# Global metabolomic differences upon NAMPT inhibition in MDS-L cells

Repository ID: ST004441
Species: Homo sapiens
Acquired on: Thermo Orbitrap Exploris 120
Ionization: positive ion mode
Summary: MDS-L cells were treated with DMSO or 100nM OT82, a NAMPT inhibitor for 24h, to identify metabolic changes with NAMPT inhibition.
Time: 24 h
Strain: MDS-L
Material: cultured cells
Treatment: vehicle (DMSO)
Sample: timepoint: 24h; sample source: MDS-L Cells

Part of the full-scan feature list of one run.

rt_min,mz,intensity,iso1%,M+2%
4.53,119.029,9.5e4,-,-
4.53,108.015,3.8e4,-,-
4.53,97.534,3.1e4,-,-
4.54,247.468,2.9e4,-,-
4.54,78.500,3.7e4,-,-
4.54,261.891,3.0e4,-,-
4.55,233.470,3.8e4,-,-
4.55,177.975,3.4e4,-,-
4.55,98.016,9.2e4,-,-
4.55,160.060,3.0e4,-,-
4.55,89.002,3.0e4,-,-
4.55,109.101,2.9e4,-,-
4.56,87.505,3.2e4,-,-
4.56,101.060,4.6e4,-,-
4.56,69.994,4.1e4,-,-
4.56,126.987,4.1e4,-,-
4.57,101.012,9.7e4,-,-
4.57,181.996,6.7e4,-,-
4.57,247.468,3.2e4,-,-
4.57,111.522,2.1e5,-,-
4.57,139.075,3.4e4,-,-
4.58,120.027,3.9e4,-,-
4.58,87.506,3.5e4,-,-
4.58,128.107,3.3e4,-,-
4.58,158.972,3.3e4,-,-
4.58,96.011,3.1e4,-,-
4.58,143.959,9.6e4,-,-
4.58,146.165,3.1e4,-,-
4.60,125.060,3.2e4,-,-
4.60,115.964,2.6e5,-,-
4.60,154.475,3.8e4,-,-
4.61,181.996,5.6e4,-,-
4.61,96.515,4.0e4,-,-
4.62,143.959,8.1e4,-,-
4.63,101.012,6.8e4,-,-
4.63,112.520,6.7e4,-,-
4.63,177.477,3.3e4,-,-
4.63,119.029,7.1e4,-,-
4.63,98.016,5.8e4,-,-
4.63,181.996,4.8e4,-,-
4.63,87.505,3.4e4,-,-
4.66,115.964,2.2e5,-,-
4.66,112.520,6.6e4,-,-
4.66,98.016,6.2e4,-,-
4.66,153.091,3.1e4,-,-
4.67,92.504,3.5e4,-,-
4.68,101.012,7.6e4,-,-
4.69,87.506,4.1e4,-,-
4.69,127.979,2.9e4,-,-
4.69,68.993,2.8e5,-,-
4.69,98.016,5.1e4,-,-
4.70,256.264,2.8e4,-,-
4.70,95.044,3.3e4,-,-
4.70,87.506,3.1e4,-,-
4.70,172.996,3.0e4,-,-
4.71,119.029,6.2e4,-,-
4.73,68.993,2.9e5,-,-
4.73,181.996,4.8e4,-,-
4.74,87.505,3.2e4,-,-
4.74,98.016,4.4e4,-,-
4.75,119.029,5.6e4,-,-
4.76,87.506,3.8e4,-,-
4.77,115.964,2.3e5,-,-
4.77,98.016,4.5e4,-,-
4.77,97.534,3.4e4,-,-
4.78,119.029,4.4e4,-,-
4.78,85.065,3.8e4,-,-
4.78,79.520,3.0e4,-,-
4.78,95.044,2.9e4,-,-
4.78,156.102,2.9e4,-,-
4.79,172.153,2.9e4,-,-
4.80,140.071,3.0e4,-,-
4.80,68.993,2.8e5,-,-
4.80,114.017,3.2e4,-,-
4.81,119.029,4.6e4,-,-
4.82,167.977,2.9e4,-,-
4.82,112.520,5.6e4,-,-
4.82,84.960,3.1e4,-,-
4.83,87.506,3.0e4,-,-
4.83,101.012,8.8e4,-,-
4.83,120.027,3.3e4,-,-
4.85,172.996,2.9e4,-,-
4.85,115.964,2.0e5,-,-
4.85,101.012,7.8e4,-,-
4.85,119.029,4.8e4,-,-
4.85,87.506,3.3e4,-,-
4.88,69.994,3.3e4,-,-
4.88,119.029,6.2e4,-,-
4.90,89.002,3.1e4,-,-
4.91,101.012,7.8e4,-,-
4.92,110.009,3.1e4,-,-
4.94,119.029,4.6e4,-,-
4.94,101.012,6.5e4,-,-
